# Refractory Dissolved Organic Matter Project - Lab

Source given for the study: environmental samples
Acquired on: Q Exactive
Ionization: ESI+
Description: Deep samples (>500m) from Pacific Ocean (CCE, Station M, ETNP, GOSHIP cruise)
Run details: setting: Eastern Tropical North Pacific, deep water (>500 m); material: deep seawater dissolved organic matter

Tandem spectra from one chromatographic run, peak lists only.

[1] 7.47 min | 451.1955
peak 451.1985 1000 / peak 433.1791 47 / peak 419.1691 72 / peak 407.2061 64 / peak 391.1771 48 / peak 373.1650 39 / peak 359.1495 41 / peak 355.1551 34 / peak 341.1401 45 / peak 327.1607 35 / peak 327.1307 36 / peak 313.1447 55 / peak 299.1292 31 / peak 271.1317 36

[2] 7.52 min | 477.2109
peak 459.1960 844 / peak 445.1891 1000 / peak 433.2257 709 / peak 417.1925 767 / peak 399.1792 785 / peak 385.1638 636 / peak 381.1695 512 / peak 371.1889 485 / peak 367.1550 677 / peak 357.1705 536 / peak 353.1755 542 / peak 339.1601 818 / peak 325.1448 576 / peak 311.1292 476

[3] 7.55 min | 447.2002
peak 447.2051 1000 / peak 429.1857 40 / peak 415.1740 55 / peak 397.1642 34 / peak 387.1837 50 / peak 369.2090 36 / peak 369.1714 64 / peak 355.1553 45 / peak 341.1769 47 / peak 337.1448 44 / peak 327.1609 44 / peak 323.1649 39 / peak 313.1442 34 / peak 309.1496 40

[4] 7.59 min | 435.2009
peak 435.2064 1000 / peak 417.1886 71 / peak 403.1742 77 / peak 385.1666 57 / peak 375.1803 77 / peak 375.1431 68 / peak 357.1714 93 / peak 343.1555 85 / peak 339.1609 59 / peak 329.1760 63 / peak 325.1449 62 / peak 315.1604 63 / peak 301.1423 57 / peak 297.1498 68

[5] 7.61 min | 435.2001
peak 435.2062 1000 / peak 417.1900 55 / peak 403.1749 96 / peak 385.1662 48 / peak 375.1809 54 / peak 375.1445 49 / peak 361.1689 46 / peak 357.1712 89 / peak 343.1553 74 / peak 325.1446 63 / peak 315.1604 60 / peak 315.1239 54 / peak 311.1281 56 / peak 297.1491 54

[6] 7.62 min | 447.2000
peak 447.2053 1000 / peak 429.1850 44 / peak 415.1742 51 / peak 403.2147 35 / peak 403.1670 40 / peak 387.1809 57 / peak 369.1717 63 / peak 355.1546 50 / peak 341.1765 38 / peak 337.1443 36 / peak 327.1604 55 / peak 323.1652 41 / peak 313.1445 34 / peak 309.1494 39

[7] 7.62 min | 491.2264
peak 491.2305 1000 / peak 473.2180 71 / peak 459.2116 65 / peak 459.1500 83 / peak 447.1944 83 / peak 431.2074 52 / peak 413.1964 51 / peak 395.1845 46 / peak 381.1679 63 / peak 367.1492 58 / peak 353.1691 59 / peak 353.1434 55 / peak 339.1578 57 / peak 311.1623 57

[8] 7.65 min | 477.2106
peak 477.2173 1000 / peak 459.1972 37 / peak 445.1850 60 / peak 433.2269 36 / peak 417.1928 28 / peak 399.1785 38 / peak 385.1641 40 / peak 381.1687 26 / peak 371.1467 27 / peak 367.1491 31 / peak 353.1729 33 / peak 339.1577 35 / peak 325.1418 33 / peak 297.1465 27

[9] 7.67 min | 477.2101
peak 459.2008 442 / peak 445.1867 1000 / peak 433.2292 541 / peak 427.1745 467 / peak 417.1897 460 / peak 399.1808 788 / peak 385.1639 707 / peak 371.1839 541 / peak 367.1532 820 / peak 357.1702 571 / peak 353.1737 528 / peak 339.1577 503 / peak 325.1419 490 / peak 283.1313 472

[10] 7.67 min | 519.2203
peak 519.2253 1000 / peak 501.2532 23 / peak 501.2120 27 / peak 487.1996 55 / peak 475.2387 34 / peak 459.2042 26 / peak 457.2218 24 / peak 339.1615 19 / peak 325.1444 22 / peak 219.1016 19 / peak 189.0910 20 / peak 177.0907 23 / peak 163.0751 19 / peak 137.0956 19

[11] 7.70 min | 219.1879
peak 219.1867 1000 / peak 209.0376 10 / peak 204.0927 11 / peak 191.1068 8 / peak 191.0858 8 / peak 187.0757 6 / peak 177.0901 13 / peak 173.0966 5 / peak 159.1162 19 / peak 159.0801 13 / peak 145.1012 6

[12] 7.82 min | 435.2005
peak 435.2048 1000 / peak 417.1896 58 / peak 403.1739 84 / peak 385.1655 41 / peak 375.1808 66 / peak 375.1418 41 / peak 357.1705 62 / peak 343.1543 65 / peak 339.1591 39 / peak 325.1441 60 / peak 315.1588 62 / peak 311.1642 41 / peak 297.1489 52 / peak 283.1329 50

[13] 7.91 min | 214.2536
peak 214.2522 1000 / peak 214.0755 117 / peak 213.0695 133

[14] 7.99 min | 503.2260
peak 485.2162 693 / peak 471.1992 1000 / peak 459.2359 830 / peak 459.1972 639 / peak 443.2061 854 / peak 441.2242 576 / peak 425.1954 749 / peak 379.1902 772 / peak 365.1731 684 / peak 351.1581 841 / peak 347.1624 650 / peak 323.1988 577 / peak 199.1107 595 / peak 177.0894 566

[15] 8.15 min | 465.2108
peak 465.2163 1000 / peak 433.1897 55 / peak 421.1810 51 / peak 405.1988 29 / peak 391.1812 23 / peak 387.1829 27 / peak 373.1655 35 / peak 355.1532 36 / peak 345.1710 27 / peak 341.1382 29 / peak 327.1599 27 / peak 313.1457 28 / peak 309.1486 25 / peak 291.1199 27

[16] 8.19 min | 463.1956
peak 463.1888 1000 / peak 431.2148 24 / peak 431.1608 36 / peak 419.2013 26 / peak 413.1954 22 / peak 403.1736 34 / peak 385.2030 27 / peak 371.1876 31 / peak 357.1698 22 / peak 353.1761 27 / peak 343.1580 24 / peak 339.1583 21 / peak 311.1261 21 / peak 297.1471 27

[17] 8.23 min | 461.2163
peak 443.2008 812 / peak 429.1902 1000 / peak 415.2118 584 / peak 401.1967 587 / peak 383.1854 771 / peak 369.1714 724 / peak 365.1729 551 / peak 355.1861 541 / peak 355.1581 513 / peak 351.1596 551 / peak 341.1393 515 / peak 327.1600 628 / peak 323.1649 572 / peak 309.1493 572

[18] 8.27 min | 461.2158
peak 461.2224 1000 / peak 443.2021 48 / peak 429.1920 49 / peak 417.2304 42 / peak 401.1982 37 / peak 387.1807 26 / peak 383.1832 36 / peak 369.1709 44 / peak 365.1748 35 / peak 355.1911 37 / peak 351.1590 40 / peak 341.1751 39 / peak 327.1599 31 / peak 323.1650 53

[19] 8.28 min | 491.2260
peak 473.2138 599 / peak 459.2121 708 / peak 459.1631 1000 / peak 447.2360 531 / peak 447.1994 462 / peak 413.1952 529 / peak 381.1690 465 / peak 371.1842 675 / peak 367.1904 573 / peak 353.1771 580 / peak 339.1582 605 / peak 325.1810 452 / peak 269.1525 432 / peak 217.1217 468

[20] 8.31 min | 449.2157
peak 431.2028 172 / peak 417.1897 1000 / peak 389.1971 263 / peak 371.1837 260 / peak 357.1689 262 / peak 353.1746 156 / peak 343.1542 207 / peak 339.1583 229 / peak 333.1299 217 / peak 329.1736 190 / peak 325.1412 182 / peak 311.1631 220 / peak 301.1422 164 / peak 297.1468 157

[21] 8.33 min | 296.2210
peak 296.2189 1000 / peak 264.1924 20 / peak 263.0737 6

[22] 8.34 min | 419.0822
peak 419.0827 1000 / peak 404.0595 9 / peak 401.1950 7 / peak 387.1817 10 / peak 375.2147 6 / peak 359.1872 14 / peak 345.1678 8 / peak 341.1743 11 / peak 327.1584 11 / peak 313.1787 7 / peak 313.1432 6 / peak 299.1615 8 / peak 299.1254 7 / peak 267.1379 7

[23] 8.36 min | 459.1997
peak 459.1949 1000 / peak 441.2285 31 / peak 427.1709 38 / peak 415.2070 43 / peak 399.2194 31 / peak 399.1779 36 / peak 385.1652 24 / peak 381.2071 29 / peak 367.1880 37 / peak 367.1627 34 / peak 353.1752 34 / peak 349.1793 25 / peak 339.1966 25 / peak 339.1590 34

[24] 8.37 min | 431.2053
peak 431.2087 1000 / peak 413.1918 47 / peak 399.1794 63 / peak 371.2226 37 / peak 371.1857 71 / peak 357.1702 53 / peak 353.1742 65 / peak 343.1543 36 / peak 339.1588 62 / peak 325.1803 48 / peak 325.1433 42 / peak 311.1636 57 / peak 297.1477 43 / peak 279.1369 40

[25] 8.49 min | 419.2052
peak 419.2078 1000 / peak 401.1950 46 / peak 387.1825 61 / peak 369.1689 44 / peak 359.1876 74 / peak 345.1711 42 / peak 341.1773 65 / peak 327.1605 72 / peak 313.1812 43 / peak 313.1452 35 / peak 309.1502 37 / peak 299.1640 33 / peak 281.1533 36 / peak 267.1373 33

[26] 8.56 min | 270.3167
peak 270.3146 1000 / peak 251.0492 7 / peak 246.0457 7

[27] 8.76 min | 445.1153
peak 445.1160 1000 / peak 430.0929 10 / peak 427.2107 6 / peak 413.1953 12 / peak 401.1941 7 / peak 385.2015 13 / peak 371.1860 8 / peak 367.1909 8 / peak 353.1752 10 / peak 325.1803 7 / peak 325.1421 7 / peak 311.1646 6 / peak 301.1411 7 / peak 282.2788 7

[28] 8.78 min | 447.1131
peak 447.1133 1000 / peak 432.0856 8

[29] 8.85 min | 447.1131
peak 447.1135 1000 / peak 432.0891 9

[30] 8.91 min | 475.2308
peak 475.2374 1000 / peak 457.2209 31 / peak 443.2047 64 / peak 439.2088 25 / peak 431.2415 24 / peak 415.2119 29 / peak 397.1989 24 / peak 383.1848 37 / peak 365.1747 30 / peak 355.1890 29 / peak 337.1790 22 / peak 337.1434 22 / peak 123.0794 21 / peak 119.0844 22

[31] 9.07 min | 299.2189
peak 299.2204 1000 / peak 281.1519 20 / peak 271.1294 14 / peak 267.1370 23 / peak 253.1961 17 / peak 253.1586 18 / peak 239.1789 18 / peak 239.1423 45 / peak 239.1071 29 / peak 225.1630 14 / peak 225.1263 22 / peak 213.1622 17 / peak 212.1555 17 / peak 211.1476 21

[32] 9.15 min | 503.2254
peak 503.2304 1000 / peak 485.2503 31 / peak 471.2394 40 / peak 471.2001 39 / peak 443.2451 30 / peak 383.2225 22 / peak 365.2116 25 / peak 323.1646 34 / peak 271.1302 24 / peak 219.1378 22 / peak 215.1057 26 / peak 205.0852 23 / peak 191.1060 28 / peak 121.1007 32

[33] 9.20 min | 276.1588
peak 276.1589 1000 / peak 202.1221 6

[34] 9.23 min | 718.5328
peak 718.5321 1000 / peak 476.3529 72 / peak 475.3489 489 / peak 249.1942 15 / peak 220.0827 13

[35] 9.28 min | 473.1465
peak 473.1465 1000 / peak 458.1183 11 / peak 455.2381 5 / peak 381.2055 5

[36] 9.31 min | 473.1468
peak 473.1491 1000 / peak 458.1222 9 / peak 441.2270 10 / peak 441.1861 13 / peak 437.1918 10 / peak 429.2622 9 / peak 411.2513 9 / peak 395.2193 10 / peak 381.2057 13 / peak 363.1930 9 / peak 325.1805 10 / peak 171.1153 9 / peak 161.0951 9 / peak 135.0791 9

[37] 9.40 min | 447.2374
peak 447.2420 1000 / peak 415.2133 40 / peak 411.1795 28 / peak 403.2485 27 / peak 397.2005 23 / peak 387.2168 34 / peak 373.2038 31 / peak 369.2086 25 / peak 355.1917 39 / peak 337.1803 43 / peak 327.1610 25 / peak 295.1725 29 / peak 253.1584 25 / peak 159.1165 25

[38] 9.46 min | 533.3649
peak 533.3705 1000 / peak 501.2484 14 / peak 497.2545 28 / peak 469.2281 15 / peak 357.6907 14 / peak 353.1795 14 / peak 321.0970 19 / peak 271.1700 20 / peak 219.1387 21 / peak 201.0913 14 / peak 159.1167 21 / peak 147.1168 20 / peak 109.0640 22 / peak 107.0858 23

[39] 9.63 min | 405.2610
peak 405.2644 1000 / peak 373.2416 24 / peak 373.2025 46 / peak 369.1684 32 / peak 345.2106 38 / peak 331.1956 25 / peak 327.1966 31 / peak 323.1656 32 / peak 313.1806 43 / peak 271.1718 24 / peak 229.1255 27 / peak 167.9883 25 / peak 145.1012 28 / peak 109.1007 27

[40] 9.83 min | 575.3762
peak 575.3756 1000 / peak 569.8834 5 / peak 543.2687 11 / peak 539.0791 6 / peak 523.7331 5 / peak 513.3284 8 / peak 451.6873 5 / peak 422.6693 6 / peak 201.1642 5 / peak 160.9111 5 / peak 121.1003 8 / peak 109.1008 5 / peak 99.0013 6 / peak 56.8892 5

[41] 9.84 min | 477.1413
peak 477.1399 1000 / peak 441.2239 27 / peak 441.1687 25 / peak 407.0050 12 / peak 401.9621 11 / peak 297.0936 15 / peak 293.1523 14 / peak 271.2686 11 / peak 255.0833 211 / peak 250.8563 11 / peak 197.8944 11 / peak 149.0231 15 / peak 148.0006 15 / peak 60.0601 11

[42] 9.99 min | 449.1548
peak 444.1489 859 / peak 439.1423 21 / peak 426.1382 870 / peak 421.1331 1000 / peak 417.2050 26 / peak 413.2329 34 / peak 408.1261 150 / peak 406.1118 38 / peak 403.1214 183 / peak 401.1038 30 / peak 383.0952 105 / peak 133.0644 438

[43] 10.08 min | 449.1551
peak 444.1489 220 / peak 426.1386 274 / peak 421.1331 789 / peak 408.1229 31 / peak 406.1134 25 / peak 403.1226 218 / peak 401.1078 26 / peak 383.0969 121 / peak 381.0825 22 / peak 370.0393 28 / peak 368.0404 23 / peak 367.1066 28 / peak 133.0644 1000

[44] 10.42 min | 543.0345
peak 511.2776 172 / peak 463.1137 387 / peak 461.1146 384 / peak 433.1199 155 / peak 407.0443 861 / peak 405.0461 1000 / peak 381.1861 356 / peak 322.1695 834 / peak 307.1468 786 / peak 277.1214 153 / peak 264.1496 206 / peak 246.9936 171 / peak 244.9957 155 / peak 237.0907 193

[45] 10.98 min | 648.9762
peak 569.0477 307 / peak 541.0536 325 / peak 512.9863 1000 / peak 510.9879 524 / peak 489.1233 221 / peak 487.1252 439 / peak 431.0621 286 / peak 430.1136 195 / peak 428.1119 343 / peak 415.0901 195 / peak 413.0885 434 / peak 370.0912 247 / peak 343.0300 313 / peak 196.9954 221

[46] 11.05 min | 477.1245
peak 477.1226 1000 / peak 462.1008 29 / peak 459.1198 24 / peak 399.0786 83 / peak 381.1880 30 / peak 378.2012 24 / peak 343.0140 253 / peak 291.1371 240 / peak 290.1261 31 / peak 276.1121 25 / peak 275.0252 36 / peak 263.1421 46 / peak 235.0746 338 / peak 198.9930 58

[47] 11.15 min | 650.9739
peak 569.0474 160 / peak 541.0532 171 / peak 514.9846 518 / peak 512.9861 1000 / peak 489.1239 330 / peak 433.0607 157 / peak 430.1092 309 / peak 352.9341 209 / peak 349.1939 475 / peak 334.1709 193 / peak 278.9014 160 / peak 276.9039 318 / peak 264.1497 226 / peak 237.0901 317

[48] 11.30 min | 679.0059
peak 569.0847 340 / peak 543.0164 516 / peak 541.0183 1000 / peak 517.1550 558 / peak 515.1570 312 / peak 461.0916 500 / peak 459.0944 284 / peak 458.1439 349 / peak 443.1178 398 / peak 372.0898 482 / peak 345.0300 363 / peak 291.1740 269 / peak 198.9936 845 / peak 196.9957 466

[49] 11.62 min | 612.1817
peak 420.9923 190 / peak 375.0778 177 / peak 357.0674 1000 / peak 356.0699 406 / peak 355.0693 605 / peak 301.0587 330 / peak 300.0618 201 / peak 299.0612 368 / peak 285.0090 208 / peak 241.0915 260 / peak 240.0950 179 / peak 239.0946 553 / peak 167.0551 275 / peak 91.0570 423

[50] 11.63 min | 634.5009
peak 634.5003 1000 / peak 377.3213 153 / peak 376.3180 865 / peak 281.1719 134 / peak 266.1723 58

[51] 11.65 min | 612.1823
peak 420.9924 186 / peak 375.0775 175 / peak 357.0671 1000 / peak 356.0698 383 / peak 355.0692 598 / peak 301.0588 328 / peak 300.0611 159 / peak 299.0611 398 / peak 285.0085 189 / peak 241.0916 261 / peak 240.0953 174 / peak 239.0944 555 / peak 167.0551 296 / peak 91.0569 399

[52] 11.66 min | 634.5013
peak 634.4999 1000 / peak 377.3209 92 / peak 376.3176 778 / peak 281.1717 114 / peak 266.1720 77

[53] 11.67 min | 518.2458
peak 390.3332 567 / peak 376.3175 1000 / peak 376.2766 29 / peak 368.3514 155 / peak 336.3253 114

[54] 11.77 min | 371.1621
peak 371.1615 1000 / peak 356.2374 15 / peak 342.2220 15 / peak 326.1912 7 / peak 282.2611 7 / peak 269.2311 6 / peak 259.0577 12 / peak 234.1153 6 / peak 231.0242 6 / peak 183.9589 7 / peak 174.8885 7 / peak 153.0369 7 / peak 142.9669 6 / peak 103.8976 7

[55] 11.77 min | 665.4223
peak 665.4194 1000 / peak 505.3479 819 / peak 497.2755 99 / peak 496.2761 62 / peak 477.3181 535 / peak 455.3411 132 / peak 419.1654 62 / peak 409.1828 525 / peak 300.0302 62 / peak 211.0931 194 / peak 198.9947 85 / peak 183.0628 192 / peak 106.0822 55 / peak 105.0054 62

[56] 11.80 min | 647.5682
peak 647.5663 1000 / peak 527.3943 11 / peak 428.2344 6 / peak 259.2816 6 / peak 111.0763 5 / peak 52.9336 5

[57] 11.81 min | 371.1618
peak 371.1613 1000 / peak 356.2379 13 / peak 353.1944 9 / peak 342.2214 11 / peak 295.1147 9 / peak 292.8910 9 / peak 283.1272 10 / peak 259.0579 17 / peak 243.9115 8 / peak 215.8213 9 / peak 139.8699 8 / peak 139.1038 8 / peak 96.1333 9 / peak 64.0340 8

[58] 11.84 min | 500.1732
peak 480.5063 567 / peak 217.1773 616 / peak 153.1506 540 / peak 145.0323 579 / peak 110.1193 635 / peak 108.0999 1000 / peak 98.0655 590 / peak 92.9885 535 / peak 78.1068 560 / peak 53.9380 574 / peak 50.9561 594

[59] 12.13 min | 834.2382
peak 361.0259 285 / peak 360.0282 213 / peak 359.0275 434 / peak 357.0670 552 / peak 356.0698 449 / peak 355.0690 836 / peak 301.0587 417 / peak 300.0618 405 / peak 299.0610 1000 / peak 240.0950 258 / peak 239.0943 846 / peak 225.0423 284 / peak 167.0550 572 / peak 91.0569 276

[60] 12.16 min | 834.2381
peak 361.0255 299 / peak 360.0281 229 / peak 359.0276 407 / peak 357.0669 547 / peak 356.0698 413 / peak 355.0690 802 / peak 301.0584 375 / peak 300.0616 390 / peak 299.0610 1000 / peak 240.0951 232 / peak 239.0943 826 / peak 225.0422 266 / peak 167.0550 581 / peak 91.0569 302
